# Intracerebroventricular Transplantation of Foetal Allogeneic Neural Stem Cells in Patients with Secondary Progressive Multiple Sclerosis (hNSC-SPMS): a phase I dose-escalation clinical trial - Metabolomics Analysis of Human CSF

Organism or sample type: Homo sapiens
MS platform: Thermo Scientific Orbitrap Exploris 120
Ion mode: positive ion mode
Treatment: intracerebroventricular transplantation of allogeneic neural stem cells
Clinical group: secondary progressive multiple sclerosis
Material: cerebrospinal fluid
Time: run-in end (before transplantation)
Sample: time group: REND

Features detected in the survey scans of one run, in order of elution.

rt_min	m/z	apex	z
2.76	552.636	5.7e4	-
2.76	595.156	5.2e4	-
2.76	119.086	5.0e4	-
2.76	116.071	4.6e4	-
2.77	776.233	6.0e4	-
2.77	668.178	4.7e4	-
2.77	355.070	4.1e5	-
2.77	878.285	2.7e5	1
2.77	125.071	8.2e4	-
2.77	271.227	7.4e4	-
2.77	82.053	5.4e4	-
2.78	702.214	7.5e5	1
2.78	716.230	4.5e5	-
2.78	102.128	2.9e5	-
2.78	87.092	2.8e5	-
2.78	876.267	2.5e5	-
2.78	614.484	2.3e5	1
2.78	593.158	1.6e5	1
2.78	710.167	1.5e5	1
2.78	873.179	1.3e5	-
2.78	427.246	9.0e4	-
2.78	88.076	7.2e4	-
2.78	213.142	7.0e4	-
2.78	141.102	6.7e4	-
2.78	165.113	6.3e4	-
2.78	293.209	5.4e4	-
2.78	299.258	5.4e4	-
2.78	669.176	5.1e4	-
2.78	357.301	4.8e4	-
2.78	840.181	4.4e4	-
2.78	550.629	6.0e5	-
2.78	570.458	3.5e5	1
2.78	717.230	3.4e5	1
2.78	721.185	3.3e5	1
2.78	877.189	2.8e5	1
2.78	871.181	1.7e5	-
2.78	308.026	1.7e5	-
2.78	312.326	1.6e5	-
2.78	171.149	9.9e4	-
2.78	667.177	9.6e4	-
2.78	319.224	6.7e4	-
2.78	799.183	6.7e4	-
2.78	88.112	6.6e4	-
2.78	153.139	6.4e4	-
2.78	112.018	6.3e4	-
2.78	815.551	5.8e4	2
2.78	924.196	4.6e4	1
2.79	819.069	1.0e5	-
2.79	828.557	8.3e4	-
2.79	771.610	4.5e4	-
2.79	540.124	4.5e5	1
2.79	523.098	3.6e5	1
2.79	469.314	2.1e5	-
2.79	619.440	2.3e5	1
2.79	321.315	1.7e5	-
2.79	675.677	1.6e5	1
2.79	527.435	9.5e4	-
2.79	341.352	8.7e4	-
2.79	743.578	6.1e4	-
2.79	697.076	5.1e4	-
2.79	797.624	4.7e4	-
2.79	300.055	4.6e4	-
2.80	754.536	6.5e5	1
2.80	429.089	4.6e5	1
2.80	725.557	4.1e5	1
2.80	362.926	4.0e5	-
2.80	816.589	3.5e5	1
2.80	790.573	3.3e5	1
2.80	835.604	2.7e5	-
2.80	872.540	2.6e5	1
2.80	788.557	2.0e5	1
2.80	73.047	2.0e5	-
2.80	900.571	2.0e5	1
2.80	792.590	1.7e5	1
2.80	764.557	1.6e5	1
2.80	270.978	1.6e5	-
2.80	753.589	1.1e5	1
2.80	216.923	9.8e4	-
2.80	833.651	8.6e4	1
2.80	898.556	7.3e4	-
2.80	734.569	5.4e4	-
2.80	830.568	7.2e5	1
2.80	486.147	6.6e5	1
2.80	575.413	5.3e5	1
2.80	401.075	5.3e5	1
2.80	135.003	4.7e5	-
2.80	415.037	4.5e5	1
2.80	391.091	4.4e5	1
2.80	294.939	3.4e5	-
2.80	467.124	3.1e5	1
2.80	473.115	2.8e5	1
2.80	876.571	2.6e5	1
2.80	874.555	2.5e5	1
2.80	171.943	2.5e5	-
2.80	856.583	2.4e5	1
2.80	447.100	1.8e5	-
2.80	769.594	1.5e5	-
2.80	359.028	1.4e5	-
2.80	173.941	1.3e5	-
2.80	916.527	1.3e5	1
2.80	431.068	1.3e5	-
2.80	814.573	1.1e5	-
2.80	498.901	1.0e5	-
2.80	751.573	9.8e4	-
2.80	382.045	8.7e4	-
2.80	535.171	8.4e4	-
2.80	322.319	7.8e4	-
2.80	835.667	7.7e4	-
2.80	553.100	7.5e4	-
2.80	807.635	7.0e4	-
2.80	503.162	5.7e4	-
2.80	730.595	5.2e4	-
2.80	132.987	5.2e4	-
2.80	367.246	4.9e4	-
2.80	766.537	4.7e4	-
2.81	261.131	7.3e4	-
2.81	141.959	6.7e4	-
2.81	105.042	5.7e4	-
2.82	124.087	6.4e5	-
2.82	113.071	5.6e5	-
2.82	482.405	5.2e5	-
2.82	526.432	3.1e5	-
2.82	711.128	8.0e4	1
2.82	879.284	7.8e4	-
2.82	781.053	2.5e5	-
2.82	505.087	2.0e5	1
2.82	872.182	1.3e5	-
2.82	225.043	1.1e5	-
2.82	524.097	1.0e5	-
2.82	821.084	9.1e4	-
2.82	413.091	6.3e4	-
2.82	883.540	5.4e4	-
2.82	709.148	4.4e4	-
2.83	795.069	2.9e5	-
2.83	140.068	2.8e5	-
2.83	716.230	2.8e5	-
2.83	806.061	1.2e5	-
2.83	771.070	1.2e5	-
2.83	718.228	1.1e5	1
2.83	727.123	9.4e4	1
2.83	753.055	5.0e4	-
2.83	799.072	4.7e4	-
2.83	174.029	4.4e4	-
2.83	785.147	2.6e5	1
2.83	239.237	1.9e5	-
2.83	635.130	1.7e5	1
2.83	234.132	1.4e5	-
2.83	353.266	1.2e5	-
2.83	905.080	1.0e5	1
2.83	713.107	6.2e4	-
2.83	917.152	5.3e4	1
2.83	378.330	4.7e4	-
2.84	425.288	4.0e5	1
2.84	773.074	3.4e5	1
2.84	782.061	2.7e5	1
2.84	793.053	1.7e5	-
2.84	483.409	1.3e5	-
2.84	420.332	8.6e4	-
2.84	702.214	3.8e5	1
2.84	807.069	2.7e5	1
2.84	796.077	2.2e5	1
2.84	350.327	1.9e5	-
2.84	717.230	1.8e5	-
2.84	784.078	1.8e5	-
2.84	770.568	1.5e5	-
2.84	598.148	1.5e5	1
2.84	820.076	1.1e5	-
2.84	782.189	1.1e5	1
2.84	780.191	1.1e5	-
2.84	768.118	1.1e5	-
2.84	769.118	9.7e4	1
2.84	311.256	8.9e4	-
2.84	876.268	7.2e4	1
2.84	651.125	6.2e4	-
2.84	912.197	6.0e4	1
2.84	772.076	5.1e4	-
2.84	767.543	4.5e4	-
2.85	438.379	6.2e5	1
2.85	394.353	5.4e5	1
2.85	105.954	3.5e5	-
2.85	377.326	1.5e5	-
2.85	343.286	1.3e5	-
2.85	445.341	9.3e4	-
2.86	430.914	2.9e5	-
2.86	299.079	3.6e5	-
2.86	551.632	3.3e5	-
2.86	356.285	2.8e5	-
2.87	315.093	7.4e5	-
2.87	308.026	6.3e5	-
2.87	298.082	5.9e5	-
2.87	168.055	4.5e5	-
2.87	150.044	3.2e5	-
2.87	404.236	3.0e5	-
2.87	249.058	2.9e5	-
2.87	282.051	2.9e5	-
2.87	429.089	2.7e5	-
2.87	281.045	2.6e5	-
2.87	147.064	2.4e5	-
2.87	300.061	2.3e5	-
2.87	147.066	2.2e5	-
2.87	250.056	1.5e5	-
2.87	73.046	7.2e5	-
2.87	790.573	4.3e5	-
2.87	191.071	2.4e5	-
2.87	547.077	2.3e5	-
2.87	241.074	2.1e5	-
2.87	169.052	2.1e5	-
2.87	207.032	2.0e5	-
2.87	301.059	1.9e5	-
2.87	875.558	1.9e5	-
2.87	225.043	1.7e5	-
2.87	309.025	1.6e5	-
2.88	322.078	6.1e5	-
2.88	794.606	3.0e5	-
2.88	816.588	3.0e5	1
2.88	264.090	2.7e5	-
2.88	766.574	2.3e5	-
2.88	856.583	2.2e5	-
2.88	543.101	2.2e5	-
2.88	733.558	1.8e5	-
2.89	540.125	6.0e5	1
2.89	707.170	4.2e5	-
2.89	754.536	4.1e5	1
2.89	852.251	4.1e5	1
2.89	795.573	3.9e5	1
2.89	709.149	3.7e5	-
2.89	523.097	3.0e5	-
2.89	794.061	3.0e5	-
2.89	702.214	3.0e5	-
2.89	849.543	2.6e5	-
2.89	781.054	2.5e5	-
2.89	876.571	1.5e5	-
2.89	731.607	9.9e4	-
2.89	850.252	5.0e5	-
2.89	782.061	2.9e5	1
2.89	807.068	2.8e5	-
2.89	795.609	1.9e5	-
2.89	781.188	1.7e5	-
2.89	791.576	1.6e5	-
2.89	769.560	1.5e5	-
2.89	770.567	1.5e5	-
2.89	82.053	1.4e5	-
2.89	859.204	1.4e5	-
2.89	709.168	1.3e5	-
2.89	466.128	1.1e5	-
2.89	269.211	1.0e5	-
2.89	712.128	1.0e5	-
2.89	704.212	9.5e4	-
2.89	857.587	9.5e4	-
2.89	135.003	9.2e4	-
2.89	704.193	8.1e4	-
2.90	845.113	5.9e5	1
2.90	140.068	2.9e5	-
2.90	917.152	2.9e5	1
2.90	912.197	1.3e5	-
2.90	67.042	9.9e4	-
2.90	849.111	8.1e4	-
2.91	683.544	2.0e5	-
2.91	188.000	6.4e4	-
2.91	239.237	1.5e5	-
2.91	421.254	1.4e5	-
2.91	918.540	5.3e4	-
2.91	254.645	5.1e4	-
2.91	171.943	5.0e4	-
2.92	234.132	1.5e5	2
2.92	358.745	6.4e4	-
2.92	348.311	5.0e4	-
2.93	727.123	2.0e5	1
2.93	447.100	1.8e5	1
2.93	619.099	6.5e4	-
2.93	651.126	6.4e4	1
2.93	355.070	5.1e5	-
2.93	669.157	4.0e5	1
2.93	785.147	1.8e5	1
2.93	801.161	1.6e5	1
2.93	635.130	1.5e5	1
2.93	781.189	1.2e5	1
2.93	322.078	8.7e4	-
2.93	726.561	7.1e4	-
2.93	373.081	6.2e4	-
2.93	857.185	6.0e4	-
2.93	299.062	1.6e5	-
2.93	248.059	1.3e5	-
2.93	356.069	1.2e5	-
2.93	357.067	1.1e5	-
2.93	732.225	1.1e5	1
2.93	575.106	9.8e4	-
2.93	780.192	8.6e4	-
2.93	725.123	7.4e4	-
2.93	731.131	6.9e4	-
2.94	582.208	1.9e5	1
2.94	411.094	1.8e5	-
2.94	355.282	1.7e5	-
2.94	771.573	1.1e5	-
2.94	627.119	5.7e4	-
2.94	630.175	5.4e4	-
2.94	552.636	5.0e4	-
2.94	105.954	3.8e5	-
2.95	702.214	3.5e5	-
2.95	480.157	3.2e5	-
2.95	799.163	2.4e5	1
2.95	783.069	2.2e5	-
2.95	794.207	2.0e5	-
2.95	796.582	1.9e5	-
2.95	792.552	1.7e5	-
2.95	795.207	1.7e5	1
2.95	294.939	1.6e5	-
2.95	813.621	1.2e5	-
2.95	756.553	9.1e4	1
2.95	171.149	8.0e4	-
2.95	796.622	8.0e4	-
2.95	768.552	7.6e4	-
2.95	785.653	7.0e4	-
2.95	810.092	6.9e4	-
2.95	630.193	6.0e4	-
2.95	859.206	5.9e4	-
2.95	745.155	5.6e4	1
2.95	776.157	5.2e4	-
2.95	835.666	5.1e4	-
2.95	145.979	2.8e5	-
2.95	147.977	1.7e5	-
2.96	356.294	4.5e4	-
2.96	105.954	4.4e5	-
2.96	247.167	2.4e5	1
2.96	703.215	2.2e5	1
2.96	769.561	1.2e5	-
2.96	840.158	1.0e5	-
2.96	767.577	7.8e4	-
2.96	822.092	5.6e4	-
2.97	619.099	3.7e5	1
2.97	614.143	3.3e5	1
2.97	687.167	1.5e5	-
2.97	784.078	1.4e5	1
2.97	688.167	1.1e5	-
2.97	819.069	1.0e5	-
2.97	589.429	9.8e4	-
2.97	584.474	9.2e4	-
2.97	597.117	8.1e4	1
2.97	184.986	7.0e4	-
2.97	775.157	6.6e4	-
2.97	597.135	6.2e4	-
2.97	815.552	5.5e4	-
2.97	431.068	4.4e4	-
2.97	685.187	9.7e4	1
2.97	689.165	8.1e4	-
2.97	482.154	7.5e4	-
2.98	828.055	4.8e4	-
2.98	403.233	7.1e5	-
2.98	798.184	8.0e4	1
2.98	359.316	5.0e4	-
2.99	429.089	5.0e5	1
2.99	447.100	3.0e5	1
2.99	540.447	1.8e5	1
2.99	545.403	1.5e5	1
2.99	797.085	1.2e5	-
2.99	792.228	1.0e5	1
2.99	357.049	9.6e4	-
2.99	158.096	9.5e4	-
2.99	498.901	7.9e4	-
2.99	100.076	7.0e4	-
2.99	271.227	6.0e4	-
2.99	75.100	5.7e4	-
2.99	227.955	5.4e4	-
2.99	269.211	5.0e4	-
2.99	124.087	6.6e5	-
2.99	113.071	6.6e5	-
2.99	87.092	1.6e5	-
2.99	770.568	1.4e5	2
2.99	256.264	1.1e5	-
2.99	270.978	6.0e4	-
2.99	726.123	5.7e4	1
3.00	501.377	3.1e5	1
3.00	797.183	1.4e5	-
3.00	357.301	4.6e4	-
3.00	496.421	1.7e5	1
3.00	809.085	1.4e5	-
3.00	88.076	6.5e4	-
3.00	798.092	5.6e4	-
3.00	862.047	5.3e4	-
3.01	343.286	1.3e5	-
3.01	457.350	5.9e5	1
3.01	452.395	1.7e5	-
3.01	135.003	1.3e5	-
3.01	943.547	4.7e4	-
3.01	597.117	4.5e4	-
3.02	767.542	4.9e4	-
3.02	113.071	4.4e5	-
3.02	105.954	3.3e5	-
3.02	619.099	1.5e5	1
3.02	391.342	5.5e4	-
3.02	103.955	7.8e5	-
3.02	413.324	6.0e5	1
3.02	408.368	2.5e5	-
3.02	216.923	7.2e4	-
3.02	110.522	5.9e4	-
3.03	455.335	9.6e4	-
3.03	833.651	5.8e4	-
3.03	361.222	5.7e4	-
3.03	369.298	3.5e5	1
3.03	364.342	1.1e5	-
